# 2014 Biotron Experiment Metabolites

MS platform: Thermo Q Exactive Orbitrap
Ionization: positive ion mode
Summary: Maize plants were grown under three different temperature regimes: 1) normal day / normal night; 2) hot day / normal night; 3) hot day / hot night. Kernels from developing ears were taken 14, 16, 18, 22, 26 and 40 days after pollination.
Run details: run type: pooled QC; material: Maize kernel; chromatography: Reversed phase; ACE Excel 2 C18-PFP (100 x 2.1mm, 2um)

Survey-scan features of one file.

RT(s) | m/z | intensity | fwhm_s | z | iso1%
468 | 82.0229 | 3.1e5 | 30 | - | -
468 | 94.5464 | 1.9e5 | 11 | - | -
469 | 388.2544 | 2.7e5 | 3 | 1 | 17
469 | 393.2088 | 2.4e5 | 4 | 1 | 18
469 | 92.5229 | 2.3e5 | 124 | - | -
469 | 104.5325 | 1.1e5 | 18 | - | -
469 | 112.5201 | 8.8e4 | 13 | - | -
471 | 217.0384 | 9.2e4 | 3 | - | -
471 | 376.0789 | 8.9e4 | 4 | - | -
471 | 295.1290 | 8.1e4 | 4 | - | -
471 | 438.1235 | 7.9e4 | 3 | - | -
471 | 360.1059 | 1.1e6 | 4 | 1 | 16
471 | 517.2036 | 1.0e6 | 4 | 1 | 24
471 | 229.5657 | 6.6e5 | 4 | 2 | 21
471 | 209.0526 | 5.2e5 | 4 | 2 | 23
471 | 277.5514 | 4.4e5 | 4 | 2 | 31
471 | 355.1505 | 3.7e5 | 3 | 1 | 16
471 | 500.1767 | 1.8e5 | 4 | 1 | 31
471 | 176.0708 | 1.6e5 | 4 | - | -
471 | 237.5516 | 8.4e4 | 4 | - | -
471 | 422.0765 | 7.7e4 | 4 | - | -
472 | 130.0654 | 6.6e5 | 4 | 1 | 9
472 | 102.0069 | 1.8e5 | 5 | - | -
472 | 639.2386 | 8.2e4 | 3 | - | -
472 | 298.0650 | 2.6e5 | 4 | 2 | 30
472 | 519.1508 | 1.8e5 | 3 | 2 | 49
472 | 584.1282 | 1.5e5 | 4 | - | -
472 | 282.0896 | 1.4e5 | 4 | 2 | 40
472 | 299.0651 | 1.1e5 | 4 | 2 | 39
472 | 307.0923 | 1.0e5 | 4 | - | -
472 | 114.5587 | 7.8e4 | 3 | - | -
473 | 70.0132 | 3.4e5 | 6 | - | -
473 | 385.1104 | 8.5e4 | 4 | - | -
473 | 201.0759 | 7.7e4 | 4 | - | -
474 | 102.0559 | 8.4e4 | 16 | - | -
475 | 254.5596 | 6.4e5 | 4 | 2 | 22
475 | 492.1470 | 3.9e5 | 4 | 1 | 23
475 | 283.0593 | 7.4e4 | 5 | - | -
475 | 487.1931 | 2.1e5 | 5 | 1 | 23
476 | 470.1654 | 1.6e5 | 5 | 1 | 24
476 | 83.5176 | 1.2e5 | 34 | - | -
476 | 265.1546 | 9.4e5 | 4 | 1 | 15
476 | 287.1365 | 7.0e5 | 4 | 1 | 15
476 | 102.0621 | 2.0e5 | 5 | - | -
476 | 180.1024 | 1.4e5 | 5 | - | -
477 | 94.5463 | 2.0e5 | 8 | - | -
477 | 275.0731 | 1.7e5 | 7 | 2 | 33
477 | 91.0281 | 5.7e5 | 5 | - | -
478 | 432.2801 | 2.2e5 | 4 | 1 | 19
478 | 102.0234 | 2.4e5 | 12 | - | -
478 | 437.2359 | 2.0e5 | 3 | 1 | 20
478 | 307.0923 | 1.2e5 | 4 | - | -
478 | 70.0131 | 3.7e5 | 3 | - | -
478 | 102.0620 | 2.1e5 | 2 | - | -
478 | 192.0657 | 1.6e5 | 4 | - | -
479 | 91.0281 | 5.7e5 | 3 | - | -
479 | 376.0997 | 4.9e5 | 5 | 1 | 20
479 | 217.0495 | 1.2e5 | 4 | 2 | 21
479 | 158.0968 | 2.1e5 | 16 | - | -
479 | 166.1438 | 1.8e5 | 5 | - | -
480 | 130.5093 | 5.1e5 | 223 | - | -
480 | 103.0757 | 9.6e4 | 6 | - | -
480 | 149.1174 | 1.1e6 | 5 | 1 | 7
480 | 89.5072 | 9.8e5 | 3 | - | -
480 | 110.5224 | 9.3e5 | 43 | - | -
480 | 194.1751 | 3.1e5 | 5 | 1 | 12
480 | 91.0251 | 1.0e5 | 10 | - | -
480 | 180.0703 | 7.9e4 | 4 | - | -
480 | 198.1065 | 1.2e6 | 4 | 1 | 9
481 | 91.0281 | 5.7e5 | 2 | - | -
482 | 164.5342 | 1.0e6 | 4 | 2 | 14
482 | 185.0474 | 7.5e5 | 4 | 2 | 17
482 | 230.0424 | 3.7e5 | 4 | 1 | 12
482 | 70.0131 | 3.2e5 | 2 | - | -
482 | 172.5201 | 2.4e5 | 4 | 2 | 17
482 | 162.0552 | 1.7e5 | 4 | - | -
482 | 190.0502 | 1.6e5 | 4 | - | -
482 | 114.0739 | 1.2e5 | 66 | - | -
482 | 102.0131 | 9.3e4 | 7 | - | -
482 | 255.9443 | 8.1e4 | 186 | - | -
482 | 124.0396 | 8.2e4 | 14 | - | -
482 | 131.1626 | 7.6e4 | 13 | - | -
482 | 173.5392 | 1.0e5 | 4 | - | -
483 | 91.0281 | 6.5e5 | 2 | - | -
483 | 206.0204 | 1.1e5 | 164 | - | -
483 | 216.1385 | 3.2e5 | 5 | 1 | 19
484 | 130.1593 | 9.0e5 | 22 | - | -
484 | 283.1519 | 1.1e5 | 6 | - | -
484 | 70.0132 | 3.3e5 | 3 | - | -
484 | 162.0023 | 7.7e4 | 14 | - | -
485 | 481.2632 | 1.1e5 | 4 | 1 | 27
486 | 89.5072 | 9.7e5 | 2 | - | -
486 | 70.0132 | 3.2e5 | 4 | - | -
486 | 476.3075 | 1.7e5 | 4 | 1 | 19
487 | 79.0186 | 1.4e5 | 31 | - | -
487 | 138.4954 | 9.4e4 | 136 | - | -
487 | 177.0547 | 1.3e5 | 4 | - | -
487 | 153.0912 | 1.0e5 | 8 | - | -
487 | 195.0655 | 9.7e4 | 4 | - | -
487 | 89.5073 | 9.9e5 | 3 | - | -
487 | 245.0627 | 1.6e5 | 4 | 2 | 25
487 | 369.1179 | 1.1e5 | 4 | - | -
488 | 94.5463 | 1.8e5 | 13 | - | -
488 | 90.5075 | 1.7e5 | 21 | - | -
489 | 184.4857 | 7.6e4 | 13 | - | -
489 | 254.5595 | 2.5e5 | 4 | 2 | 30
489 | 262.5460 | 1.3e5 | 4 | - | -
489 | 267.1566 | 8.0e4 | 5 | - | -
489 | 283.0591 | 7.2e5 | 4 | 2 | 28
489 | 489.1395 | 3.0e5 | 2 | 2 | 38
489 | 554.1190 | 2.0e5 | 4 | - | -
489 | 284.0597 | 1.5e5 | 4 | 2 | 27
489 | 609.2266 | 1.5e5 | 3 | 1 | 31
489 | 277.0695 | 1.1e5 | 4 | - | -
489 | 508.1227 | 9.8e4 | 3 | - | -
489 | 961.3053 | 8.8e4 | 2 | 1 | 44
490 | 89.5072 | 9.5e5 | 5 | - | -
490 | 339.1274 | 5.0e5 | 7 | - | -
490 | 295.5864 | 4.8e5 | 4 | 2 | 32
490 | 267.0846 | 2.6e5 | 3 | 2 | 30
490 | 380.1341 | 2.0e5 | 4 | 1 | 32
490 | 176.0708 | 1.1e5 | 5 | - | -
490 | 560.1342 | 9.3e4 | 3 | - | -
490 | 263.5653 | 7.5e4 | 4 | - | -
490 | 284.0782 | 9.6e4 | 4 | - | -
490 | 303.5727 | 8.6e4 | 4 | - | -
490 | 112.5201 | 7.9e4 | 12 | - | -
491 | 70.0132 | 3.5e5 | 6 | - | -
491 | 522.1579 | 6.5e5 | 3 | 1 | 23
491 | 269.5655 | 5.7e5 | 4 | 2 | 25
491 | 517.2033 | 2.7e5 | 5 | 1 | 30
491 | 500.1767 | 1.3e5 | 4 | 1 | 25
492 | 290.0787 | 5.1e5 | 4 | 2 | 30
492 | 277.5512 | 8.2e4 | 5 | - | -
492 | 149.0235 | 7.7e4 | 19 | - | -
492 | 520.3338 | 9.5e4 | 4 | - | -
493 | 130.0654 | 4.7e5 | 6 | 1 | 11
493 | 196.0608 | 1.2e5 | 4 | - | -
493 | 123.0408 | 1.2e5 | 129 | - | -
493 | 178.0499 | 1.0e5 | 4 | - | -
493 | 380.0954 | 8.6e4 | 3 | - | -
493 | 525.2896 | 8.3e4 | 4 | - | -
493 | 229.5657 | 1.0e6 | 4 | - | -
493 | 360.1060 | 6.4e5 | 4 | 1 | 16
493 | 355.1506 | 1.9e5 | 3 | 1 | 16
493 | 320.1130 | 9.0e4 | 7 | - | -
493 | 422.0766 | 8.6e4 | 4 | - | -
494 | 209.0524 | 5.1e5 | 4 | 2 | 20
494 | 217.0384 | 1.1e5 | 3 | 2 | 21
494 | 237.5517 | 1.0e5 | 4 | - | -
494 | 230.0673 | 2.2e5 | 4 | - | -
494 | 127.1120 | 2.2e5 | 8 | - | -
495 | 109.1018 | 1.3e5 | 8 | - | -
495 | 89.5072 | 9.0e5 | 3 | - | -
496 | 269.1722 | 1.5e5 | 8 | - | -
496 | 124.0396 | 8.2e4 | 17 | - | -
497 | 82.0229 | 3.1e5 | 5 | - | -
497 | 207.0654 | 2.0e5 | 4 | - | -
497 | 225.0756 | 4.8e5 | 4 | 1 | 11
497 | 254.0682 | 2.3e5 | 3 | 2 | 16
497 | 215.0809 | 9.0e4 | 5 | - | -
497 | 88.5097 | 7.7e4 | 110 | - | -
498 | 409.1103 | 4.7e5 | 4 | 1 | 20
498 | 233.5544 | 1.1e5 | 4 | - | -
498 | 331.1366 | 9.4e4 | 4 | - | -
498 | 326.1807 | 8.7e4 | 4 | - | -
498 | 70.0132 | 3.2e5 | 13 | - | -
498 | 247.5575 | 3.1e5 | 4 | 2 | 24
498 | 218.0394 | 2.1e5 | 4 | 2 | 18
498 | 194.5677 | 1.3e5 | 4 | - | -
498 | 391.1352 | 1.1e5 | 4 | - | -
498 | 212.0554 | 1.1e6 | 4 | 1 | 10
498 | 396.0905 | 6.1e5 | 4 | 1 | 17
498 | 166.0499 | 2.8e5 | 4 | - | -
498 | 374.1082 | 2.6e5 | 4 | 1 | 14
498 | 102.0075 | 2.2e5 | 5 | - | -
499 | 227.0445 | 4.1e5 | 4 | 2 | 17
499 | 112.5201 | 8.2e4 | 12 | - | -
499 | 254.5597 | 3.7e5 | 5 | 2 | 27
499 | 492.1472 | 8.9e5 | 4 | 1 | 24
499 | 470.1653 | 6.8e5 | 4 | 1 | 22
499 | 535.1083 | 5.4e5 | 8 | 1 | 30
499 | 283.0591 | 1.7e5 | 4 | 2 | 31
499 | 262.5459 | 9.1e4 | 5 | - | -
500 | 487.1931 | 5.5e5 | 4 | 1 | 22
500 | 554.1187 | 7.4e4 | 5 | - | -
500 | 89.5072 | 9.8e5 | 5 | - | -
500 | 102.0617 | 2.1e5 | 4 | - | -
500 | 94.5464 | 2.1e5 | 14 | - | -
501 | 82.0227 | 2.5e5 | 1 | - | -
502 | 210.1099 | 9.1e4 | 5 | - | -
502 | 170.1178 | 2.1e5 | 5 | - | -
502 | 188.1282 | 1.9e5 | 4 | - | -
502 | 162.0023 | 7.5e4 | 14 | - | -
502 | 91.0281 | 5.1e5 | 5 | - | -
502 | 102.0068 | 2.2e5 | 2 | - | -
503 | 102.0232 | 2.2e5 | 20 | - | -
503 | 203.1390 | 9.8e4 | 7 | - | -
503 | 99.0145 | 1.5e5 | 8 | - | -
503 | 102.0078 | 2.2e5 | 3 | - | -
503 | 102.0456 | 2.0e5 | 5 | - | -
503 | 238.1413 | 1.2e5 | 4 | - | -
503 | 91.0251 | 8.4e4 | 3 | - | -
504 | 89.5072 | 9.6e5 | 4 | - | -
504 | 102.0623 | 2.3e5 | 3 | - | -
504 | 221.0421 | 2.1e5 | 4 | - | -
504 | 112.5201 | 8.4e4 | 3 | - | -
504 | 199.0600 | 2.6e5 | 4 | 1 | 16
504 | 163.0459 | 2.5e5 | 208 | - | -
504 | 244.1181 | 1.8e5 | 4 | 1 | 16
505 | 73.5324 | 9.9e4 | 15 | - | -
505 | 110.5223 | 9.5e5 | 8 | - | -
505 | 91.0282 | 5.2e5 | 6 | - | -
505 | 102.0612 | 2.1e5 | 4 | - | -
507 | 89.5072 | 8.9e5 | 3 | - | -
507 | 102.0068 | 2.3e5 | 3 | - | -
508 | 70.0133 | 3.4e5 | 3 | - | -
508 | 102.0077 | 2.3e5 | 2 | - | -
508 | 137.1327 | 9.4e4 | 5 | - | -
508 | 125.0965 | 8.7e4 | 19 | - | -
508 | 82.0198 | 7.7e4 | 2 | - | -
509 | 89.5072 | 9.9e5 | 1 | - | -
509 | 102.0614 | 2.3e5 | 8 | - | -
509 | 493.2807 | 1.8e5 | 8 | - | -
509 | 99.0145 | 1.8e5 | 7 | - | -
509 | 73.5324 | 1.3e5 | 15 | - | -
510 | 102.0133 | 1.1e5 | 8 | - | -
510 | 112.5201 | 9.3e4 | 5 | - | -
511 | 259.0505 | 9.4e4 | 13 | - | -
511 | 210.0892 | 8.9e4 | 14 | - | -
511 | 110.5224 | 9.0e5 | 6 | - | -
511 | 82.0229 | 3.1e5 | 14 | - | -
511 | 82.0198 | 7.4e4 | 3 | - | -
512 | 70.0132 | 2.9e5 | 3 | - | -
512 | 273.1672 | 1.7e5 | 7 | - | -
512 | 104.5325 | 1.3e5 | 49 | - | -
512 | 89.5072 | 1.0e6 | 4 | - | -
513 | 235.0940 | 1.1e5 | 8 | - | -
513 | 212.1256 | 1.3e5 | 12 | - | -
513 | 83.5176 | 1.3e5 | 13 | - | -
513 | 187.0967 | 8.3e4 | 5 | - | -
513 | 186.0187 | 7.9e4 | 194 | - | -
514 | 172.1334 | 9.9e5 | 13 | 1 | 9
514 | 174.0553 | 5.0e5 | 4 | 1 | 9
514 | 146.0601 | 4.8e5 | 4 | 1 | 11
514 | 217.1914 | 2.6e5 | 13 | 1 | 15
514 | 214.0477 | 1.8e5 | 4 | - | -
514 | 155.1069 | 1.3e5 | 17 | - | -
514 | 271.0390 | 1.1e5 | 4 | - | -
514 | 236.0293 | 1.0e5 | 4 | - | -
514 | 252.1571 | 9.0e4 | 3 | - | -
514 | 136.0231 | 8.3e4 | 2 | - | -
514 | 231.5521 | 8.2e4 | 2 | - | -
514 | 164.5227 | 3.7e5 | 4 | 2 | 19
514 | 165.5421 | 2.3e5 | 3 | 2 | 14
514 | 148.5477 | 1.4e5 | 3 | - | -
514 | 91.0252 | 8.7e4 | 8 | - | -
514 | 102.0548 | 7.9e4 | 5 | - | -
515 | 146.5705 | 1.1e5 | 10 | - | -
515 | 110.5192 | 1.5e5 | 176 | - | -
515 | 70.0132 | 3.0e5 | 2 | - | -
515 | 83.5174 | 1.3e5 | 1 | - | -
516 | 320.1131 | 2.4e5 | 4 | 1 | 15
516 | 199.0601 | 1.4e5 | 5 | - | -
516 | 102.0558 | 1.0e5 | 9 | - | -
516 | 209.0522 | 8.5e4 | 3 | - | -
517 | 89.5072 | 9.1e5 | 2 | - | -
517 | 621.1090 | 8.8e5 | 6 | 1 | 35
517 | 91.0282 | 5.1e5 | 12 | - | -
517 | 350.5444 | 2.6e5 | 6 | 2 | 29
517 | 269.5653 | 1.5e5 | 3 | - | -
517 | 244.1183 | 1.0e5 | 4 | - | -
517 | 221.0422 | 9.5e4 | 5 | - | -
517 | 207.1591 | 1.1e5 | 8 | - | -
518 | 112.5201 | 8.0e4 | 12 | - | -
518 | 229.1413 | 2.7e5 | 8 | 1 | 13
519 | 70.0132 | 3.0e5 | 2 | - | -
519 | 146.4996 | 8.5e4 | 80 | - | -
519 | 99.0145 | 1.5e5 | 16 | - | -
519 | 83.5176 | 1.2e5 | 4 | - | -
520 | 83.5176 | 1.3e5 | 4 | - | -
520 | 148.0521 | 2.3e5 | 5 | - | -
520 | 168.5654 | 1.1e5 | 5 | - | -
521 | 212.1184 | 4.3e5 | 5 | 1 | 15
521 | 82.0229 | 3.1e5 | 24 | - | -
521 | 88.0765 | 9.8e5 | 405 | - | -
521 | 89.5072 | 9.8e5 | 5 | - | -
521 | 102.0069 | 2.3e5 | 2 | - | -
521 | 128.1074 | 1.5e5 | 18 | - | -
522 | 219.1130 | 9.0e4 | 3 | - | -
522 | 102.0134 | 1.0e5 | 3 | - | -
522 | 229.5656 | 8.9e4 | 4 | - | -
523 | 102.0618 | 2.4e5 | 3 | - | -
523 | 102.0235 | 2.3e5 | 8 | - | -
523 | 233.5546 | 1.2e5 | 5 | - | -
523 | 119.0258 | 9.5e4 | 113 | - | -
524 | 102.0068 | 2.3e5 | 2 | - | -
525 | 112.5201 | 7.5e4 | 4 | - | -
525 | 89.5072 | 9.8e5 | 4 | - | -
525 | 267.1566 | 3.3e5 | 8 | 1 | 14
525 | 151.0225 | 1.2e5 | 157 | - | -
526 | 102.0550 | 7.5e4 | 8 | - | -
526 | 90.5075 | 1.5e5 | 2 | - | -
526 | 227.1643 | 7.8e4 | 5 | - | -
526 | 123.5507 | 7.6e4 | 6 | - | -
527 | 195.9938 | 2.8e5 | 273 | - | -
527 | 73.5324 | 1.2e5 | 32 | - | -
527 | 102.0456 | 2.4e5 | 8 | - | -
527 | 109.0230 | 7.5e5 | 290 | - | -
528 | 91.0252 | 7.9e4 | 5 | - | -
528 | 90.5073 | 1.3e5 | 1 | - | -
528 | 83.5176 | 1.2e5 | 1 | - | -
528 | 82.0199 | 8.8e4 | 23 | - | -
528 | 183.9892 | 7.5e4 | 88 | - | -
529 | 91.0282 | 4.6e5 | 6 | - | -
529 | 70.0132 | 2.7e5 | 1 | - | -
530 | 89.5072 | 1.0e6 | 3 | - | -
530 | 83.5176 | 1.3e5 | 2 | - | -
530 | 91.0281 | 4.6e5 | 4 | - | -
530 | 70.0131 | 2.9e5 | 2 | - | -
530 | 164.5587 | 1.2e5 | 4 | - | -
530 | 236.1257 | 1.2e5 | 4 | - | -
530 | 319.5679 | 8.9e4 | 4 | 2 | 36
530 | 605.1148 | 7.9e4 | 7 | 1 | 46
531 | 189.0651 | 5.9e5 | 4 | 1 | 7
531 | 212.1411 | 3.6e5 | 3 | 1 | 10
531 | 174.9991 | 1.2e5 | 62 | - | -
531 | 230.0919 | 7.7e4 | 3 | - | -
531 | 139.0521 | 2.5e5 | 4 | - | -
531 | 291.0974 | 2.2e5 | 4 | 1 | 14
531 | 191.1157 | 1.3e5 | 5 | 1 | 16
532 | 89.5071 | 9.9e5 | 1 | - | -
532 | 323.2195 | 8.2e4 | 3 | - | -
532 | 83.5176 | 1.2e5 | 4 | - | -
532 | 276.9891 | 1.0e5 | 141 | - | -
533 | 70.0132 | 2.6e5 | 2 | - | -
533 | 90.5073 | 1.4e5 | 1 | - | -
533 | 102.0129 | 1.2e5 | 12 | - | -
533 | 148.0343 | 8.8e4 | 256 | - | -
534 | 89.5072 | 9.8e5 | 6 | - | -
535 | 70.0132 | 2.7e5 | 2 | - | -
535 | 89.0605 | 2.6e5 | 4 | - | -
535 | 130.0866 | 1.9e5 | 5 | - | -
535 | 247.0854 | 1.0e5 | 4 | - | -
535 | 121.5571 | 9.8e4 | 3 | - | -
535 | 91.0251 | 8.2e4 | 3 | - | -
535 | 142.0704 | 1.1e6 | 4 | - | -
535 | 107.0709 | 8.8e5 | 4 | 1 | 4
535 | 180.1597 | 5.2e5 | 4 | 1 | 9
535 | 208.1909 | 3.7e5 | 4 | 1 | 11
535 | 111.5372 | 3.2e5 | 185 | - | -
535 | 142.1228 | 2.4e5 | 4 | - | -
535 | 142.5720 | 1.3e5 | 3 | - | -
535 | 224.0119 | 1.3e5 | 348 | - | -
535 | 150.0565 | 9.7e4 | 4 | - | -
535 | 319.5682 | 9.7e4 | 5 | - | -
535 | 91.0282 | 4.8e5 | 17 | - | -
536 | 102.5332 | 8.0e5 | 257 | - | -
536 | 130.5624 | 9.2e4 | 4 | - | -
536 | 139.0182 | 8.3e5 | 273 | - | -
536 | 438.2383 | 6.0e5 | 4 | 1 | 30
536 | 70.0132 | 2.9e5 | 2 | - | -
536 | 147.0441 | 1.9e5 | 4 | - | -
536 | 292.2019 | 1.1e5 | 4 | - | -
536 | 219.6231 | 9.8e4 | 3 | - | -
536 | 90.0089 | 7.6e4 | 4 | - | -
536 | 460.2210 | 8.3e5 | 4 | 1 | 25
536 | 140.0547 | 1.5e5 | 11 | - | -
536 | 559.1566 | 8.9e4 | 6 | 1 | 36
537 | 123.5507 | 7.7e4 | 13 | - | -
537 | 252.1569 | 7.8e4 | 5 | - | -
538 | 171.5421 | 1.1e5 | 4 | 2 | 20
538 | 192.0553 | 9.8e4 | 3 | - | -
538 | 222.0761 | 4.2e5 | 4 | 1 | 13
538 | 244.0582 | 3.1e5 | 4 | 1 | 11
538 | 99.0145 | 1.4e5 | 9 | - | -
539 | 70.0132 | 2.8e5 | 3 | - | -
539 | 202.1439 | 7.7e4 | 4 | - | -
540 | 168.0162 | 3.2e5 | 331 | - | -
540 | 83.5176 | 1.1e5 | 6 | - | -
540 | 160.5681 | 9.7e4 | 16 | - | -
540 | 208.1309 | 8.9e4 | 3 | - | -
540 | 194.1181 | 8.7e4 | 44 | - | -
540 | 89.5072 | 9.5e5 | 2 | - | -
541 | 217.9986 | 9.7e4 | 181 | - | -
541 | 112.5201 | 8.0e4 | 10 | - | -
541 | 102.0121 | 9.3e4 | 9 | - | -
542 | 89.5072 | 1.0e6 | 4 | - | -
542 | 90.5075 | 1.4e5 | 10 | - | -
542 | 91.0252 | 8.9e4 | 7 | - | -
542 | 91.5052 | 7.6e4 | 11 | - | -
543 | 103.0323 | 3.8e5 | 242 | - | -
543 | 104.0308 | 1.3e6 | 257 | - | -
543 | 169.0574 | 1.5e5 | 4 | - | -
543 | 196.0169 | 9.0e4 | 100 | - | -
543 | 262.1650 | 9.0e4 | 4 | - | -
543 | 122.5123 | 7.4e4 | 9 | - | -
544 | 217.1073 | 4.0e5 | 4 | 1 | 11
544 | 253.1776 | 1.6e5 | 3 | 1 | 15
544 | 109.0424 | 1.1e5 | 162 | - | -
